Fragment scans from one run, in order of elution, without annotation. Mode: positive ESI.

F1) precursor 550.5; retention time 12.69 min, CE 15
Mz: [61.9,121.0,149.1,165.1,177.1,401.4,418.4,419.4,429.4,550.5]
intensity: [12,7,7,6,11,8,37,6,6,100]

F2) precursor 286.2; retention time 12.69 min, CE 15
Mz: [93.1,105.0,105.1,135.1,172.0,180.0,226.1,238.1,241.1,257.1]
intensity: [100,41,72,50,94,49,51,71,51,46]

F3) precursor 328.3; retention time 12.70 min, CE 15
Mz: [75.0,158.9,187.1,194.0,286.2,287.2,293.3,311.3,317.2,328.3]
intensity: [57,21,21,24,100,22,24,23,25,21]

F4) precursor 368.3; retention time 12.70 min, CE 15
Mz: [138.0,156.1,187.1,251.0,267.0,327.1,331.3,339.1,368.3,368.5]
intensity: [12,5,5,9,13,18,5,7,8,100]

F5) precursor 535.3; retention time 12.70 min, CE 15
Mz: [179.0,180.0,195.0,253.0,254.0,255.1,256.1,257.0,297.1,298.1]
intensity: [100,18,14,62,20,96,30,18,29,13]

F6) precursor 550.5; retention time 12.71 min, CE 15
Mz: [75.2,121.0,149.1,159.0,177.1,400.4,418.4,419.4,419.4,550.5]
intensity: [9,8,8,6,14,9,30,6,9,100]

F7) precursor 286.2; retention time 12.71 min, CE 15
Mz: [91.1,95.1,147.1,152.1,178.1,185.1,191.1,241.1,253.0,286.2]
intensity: [41,53,59,100,57,69,45,43,42,90]

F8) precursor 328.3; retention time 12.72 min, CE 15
Mz: [75.0,138.8,193.4,245.9,279.1,283.2,286.2,287.2,288.2,303.8]
intensity: [47,46,16,21,16,17,100,30,29,20]

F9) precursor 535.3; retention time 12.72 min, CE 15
Mz: [179.0,180.0,181.0,195.0,253.0,254.0,255.1,256.1,257.0,297.1]
intensity: [100,12,10,15,54,11,92,28,16,24]

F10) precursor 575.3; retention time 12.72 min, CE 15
Mz: [289.1,419.1,444.2,575.1,575.2,575.3,575.3,575.4,575.4,575.5]
intensity: [6,8,7,27,34,100,47,8,13,6]

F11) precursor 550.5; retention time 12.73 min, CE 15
Mz: [104.1,149.1,177.1,215.1,353.3,382.3,400.4,418.4,419.4,550.5]
intensity: [11,11,7,9,7,9,17,49,13,100]

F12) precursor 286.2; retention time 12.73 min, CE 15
Mz: [135.2,145.1,145.2,173.1,175.1,185.1,217.9,242.2,243.1,253.0]
intensity: [67,57,71,51,49,64,90,96,60,100]

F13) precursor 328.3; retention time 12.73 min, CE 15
Mz: [75.0,112.9,193.0,194.9,211.2,242.2,254.8,286.2,287.2,310.3]
intensity: [34,8,11,8,13,10,10,100,25,13]

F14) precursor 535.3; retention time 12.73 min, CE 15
Mz: [179.0,180.0,193.0,195.0,253.0,254.0,255.1,256.1,257.0,297.1]
intensity: [96,23,9,23,60,11,100,17,11,31]

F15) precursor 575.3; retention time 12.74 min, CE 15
Mz: [141.1,191.1,339.3,357.7,552.6,559.3,560.3,575.1,575.3,575.5]
intensity: [9,3,4,5,4,7,4,38,100,6]

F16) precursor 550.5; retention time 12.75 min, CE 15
Mz: [147.0,149.1,177.1,215.1,371.3,382.3,401.4,418.4,419.4,550.5]
intensity: [8,9,8,11,9,12,8,37,13,100]

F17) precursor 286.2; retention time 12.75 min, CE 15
Mz: [75.0,83.6,100.8,122.4,135.0,145.1,226.1,254.0,267.1,286.2]
intensity: [15,45,66,100,15,23,19,15,15,32]

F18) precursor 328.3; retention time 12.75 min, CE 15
Mz: [75.0,76.0,110.1,122.1,145.1,242.2,243.3,286.2,287.2,298.5]
intensity: [97,17,23,16,29,16,28,100,30,25]

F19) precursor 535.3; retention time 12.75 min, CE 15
Mz: [179.0,180.0,181.0,195.0,253.0,254.0,255.1,256.1,297.1,298.1]
intensity: [82,10,11,12,70,19,100,17,36,9]

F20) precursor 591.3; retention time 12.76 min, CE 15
Mz: [209.8,310.3,312.0,419.1,481.1,575.1,576.2,577.2,591.3,591.3]
intensity: [7,5,4,4,6,100,31,7,4,15]

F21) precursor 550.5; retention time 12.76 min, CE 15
Mz: [149.1,177.1,187.1,215.1,382.3,400.4,418.4,419.4,532.5,550.5]
intensity: [5,9,6,9,10,8,26,12,5,100]

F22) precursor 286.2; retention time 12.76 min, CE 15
Mz: [62.7,143.1,176.9,221.1,230.1,237.1,244.3,267.2,271.0,286.2]
intensity: [71,98,98,56,95,55,56,59,100,92]

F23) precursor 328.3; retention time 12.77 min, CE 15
Mz: [75.0,145.0,152.1,154.1,193.0,242.3,276.1,286.2,287.2,293.3]
intensity: [30,11,11,11,18,10,12,100,13,9]

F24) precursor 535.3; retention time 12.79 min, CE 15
Mz: [179.0,195.0,253.0,254.0,255.0,255.1,256.1,257.1,297.1,363.8]
intensity: [81,10,49,10,15,100,27,22,22,10]

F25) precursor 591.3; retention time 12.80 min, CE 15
Mz: [148.1,307.1,477.2,575.1,575.2,576.2,577.2,591.3,591.3,591.4]
intensity: [7,8,10,60,100,56,9,13,12,9]

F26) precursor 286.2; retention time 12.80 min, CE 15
Mz: [59.4,92.7,95.3,139.9,148.1,176.9,177.9,200.6,242.2,286.2]
intensity: [69,76,82,63,62,68,62,67,70,100]

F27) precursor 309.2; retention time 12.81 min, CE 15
Mz: [95.1,101.5,121.1,138.2,211.0,230.4,251.1,255.0,269.0,309.2]
intensity: [23,23,18,16,19,24,17,19,19,100]

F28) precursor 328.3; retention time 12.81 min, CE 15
Mz: [75.0,91.1,144.1,176.9,187.1,242.2,286.2,287.3,298.3,313.1]
intensity: [25,13,17,21,13,13,100,13,80,22]

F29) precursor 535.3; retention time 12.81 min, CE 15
Mz: [132.2,179.0,180.0,181.0,195.0,253.0,255.1,256.1,257.1,297.1]
intensity: [18,92,14,19,17,67,100,19,12,31]

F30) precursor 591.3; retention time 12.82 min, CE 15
Mz: [84.0,215.0,481.1,575.1,576.2,577.2,591.3,591.4,591.4,591.4]
intensity: [26,6,9,100,36,12,43,5,5,5]

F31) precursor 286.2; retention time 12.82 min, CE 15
Mz: [91.1,119.1,127.1,133.1,133.1,157.1,174.9,223.1,286.1,286.2]
intensity: [19,25,21,25,37,22,22,32,49,100]

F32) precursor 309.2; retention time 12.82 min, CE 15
Mz: [130.1,137.1,161.9,190.1,193.0,254.0,291.2,291.7,309.2,309.2]
intensity: [35,38,51,33,49,64,32,36,100,87]

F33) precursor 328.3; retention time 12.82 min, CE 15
Mz: [75.0,76.0,79.0,193.0,233.8,242.2,249.0,286.2,287.3,328.3]
intensity: [89,33,26,19,24,44,18,100,19,21]

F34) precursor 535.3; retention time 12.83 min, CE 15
Mz: [179.0,180.0,181.0,253.0,254.0,255.1,256.1,257.0,297.1,298.1]
intensity: [93,17,12,77,12,100,28,21,30,10]

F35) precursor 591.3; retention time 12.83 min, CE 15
Mz: [171.9,325.1,481.1,565.6,575.1,576.1,591.3,591.4,591.4,591.4]
intensity: [17,6,10,6,100,42,33,23,7,20]

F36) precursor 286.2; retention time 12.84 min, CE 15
Mz: [52.6,57.0,78.2,95.9,107.7,187.2,274.0,276.5,282.8,286.2]
intensity: [74,49,63,100,48,48,49,52,49,51]

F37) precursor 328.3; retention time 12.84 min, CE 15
Mz: [66.8,68.4,75.0,161.2,184.7,242.3,279.3,286.2,286.2,287.2]
intensity: [23,26,33,94,31,48,22,100,78,30]

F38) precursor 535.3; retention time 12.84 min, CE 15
Mz: [179.0,180.0,181.0,253.0,254.0,255.1,256.1,257.0,297.1,298.1]
intensity: [100,24,15,91,17,94,19,9,36,11]

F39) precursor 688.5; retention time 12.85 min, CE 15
Mz: [105.1,121.1,133.1,269.2,274.1,359.2,463.3,464.3,567.4,688.5]
intensity: [100,49,60,54,99,48,98,49,88,64]

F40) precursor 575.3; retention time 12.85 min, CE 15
Mz: [148.1,227.2,267.0,328.1,440.5,575.1,575.3,575.4,575.5,575.5]
intensity: [3,4,4,3,4,28,100,6,4,4]

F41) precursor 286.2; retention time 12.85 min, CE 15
Mz: [75.0,179.0,184.1,185.6,186.6,199.1,199.1,202.1,242.2,286.2]
intensity: [35,44,54,33,47,36,33,33,49,100]

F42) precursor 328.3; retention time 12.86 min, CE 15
Mz: [75.0,76.0,119.1,133.0,133.0,179.0,193.0,243.3,272.1,286.2]
intensity: [57,10,16,10,11,10,16,12,19,100]

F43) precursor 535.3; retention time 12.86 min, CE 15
Mz: [179.0,180.0,195.0,253.0,254.0,255.1,256.1,257.1,273.1,297.1]
intensity: [95,17,9,61,13,100,27,11,7,26]

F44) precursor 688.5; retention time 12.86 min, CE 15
Mz: [89.1,105.1,227.2,269.2,359.2,463.3,463.3,567.4,671.4,688.5]
intensity: [25,21,33,33,24,31,32,100,32,64]

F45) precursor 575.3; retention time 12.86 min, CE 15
Mz: [151.1,225.0,289.2,383.1,447.0,475.0,537.8,559.3,575.1,575.3]
intensity: [4,4,3,4,3,3,3,6,14,100]

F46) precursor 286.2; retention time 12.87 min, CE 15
Mz: [59.8,88.3,136.9,144.6,150.6,165.4,235.7,257.1,267.2,286.2]
intensity: [91,61,54,54,62,66,71,100,61,57]

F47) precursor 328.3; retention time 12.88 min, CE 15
Mz: [70.5,75.0,76.0,111.0,142.5,158.9,215.1,242.3,286.2,287.2]
intensity: [48,100,31,23,32,39,25,29,93,73]

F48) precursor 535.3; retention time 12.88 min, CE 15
Mz: [179.0,180.0,181.0,193.0,253.0,254.0,255.1,256.1,257.1,297.1]
intensity: [90,19,10,9,63,15,100,21,8,34]

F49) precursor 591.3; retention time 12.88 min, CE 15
Mz: [354.0,405.1,481.1,549.3,575.1,576.1,576.2,591.3,591.4,591.4]
intensity: [6,6,9,6,100,6,35,22,6,8]

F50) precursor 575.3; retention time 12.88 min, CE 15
Mz: [170.1,184.1,305.1,443.3,446.8,463.6,481.1,575.1,575.3,575.5]
intensity: [3,3,3,2,3,2,3,19,100,3]

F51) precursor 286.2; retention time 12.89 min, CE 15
Mz: [162.1,165.1,176.9,180.2,187.2,198.2,230.1,254.9,286.2,286.2]
intensity: [14,13,11,12,13,100,18,16,24,16]

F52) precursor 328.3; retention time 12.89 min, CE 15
Mz: [54.3,75.0,76.0,83.1,192.1,242.3,253.0,286.2,287.2,319.6]
intensity: [10,39,10,9,9,11,10,100,17,10]

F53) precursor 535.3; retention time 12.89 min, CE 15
Mz: [179.0,180.0,181.0,195.0,253.0,254.0,255.1,256.1,257.1,297.1]
intensity: [91,21,8,8,53,16,100,32,14,24]

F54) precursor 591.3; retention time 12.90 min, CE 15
Mz: [145.2,311.0,419.1,481.1,575.1,576.2,577.2,591.3,591.3,591.4]
intensity: [8,7,6,5,100,17,7,19,7,9]

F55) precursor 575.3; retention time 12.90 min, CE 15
Mz: [147.1,153.1,161.1,435.2,481.1,575.1,575.3,575.3,575.4,575.5]
intensity: [2,3,3,3,8,10,100,2,3,3]

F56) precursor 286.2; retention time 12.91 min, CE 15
Mz: [81.6,103.4,120.6,131.1,135.3,176.9,197.5,241.1,242.2,286.3]
intensity: [100,48,50,60,52,78,47,55,77,52]

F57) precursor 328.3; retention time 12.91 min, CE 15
Mz: [53.9,75.0,79.0,119.1,204.9,216.0,243.2,286.2,287.2,288.2]
intensity: [37,45,14,12,12,12,10,100,20,14]

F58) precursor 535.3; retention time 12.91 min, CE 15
Mz: [179.0,180.0,193.0,195.0,253.0,254.0,255.1,256.1,257.1,297.1]
intensity: [94,11,8,9,63,13,100,20,8,32]

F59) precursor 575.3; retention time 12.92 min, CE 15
Mz: [118.3,296.2,353.1,559.3,575.2,575.3,575.4,575.4,575.4,575.5]
intensity: [3,4,3,3,14,100,6,3,7,5]

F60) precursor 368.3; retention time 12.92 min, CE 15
Mz: [133.0,153.1,251.0,252.0,267.0,281.1,329.0,335.2,368.4,368.5]
intensity: [40,38,38,43,100,70,44,43,62,90]

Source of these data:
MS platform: Waters SYNAPT G2-S
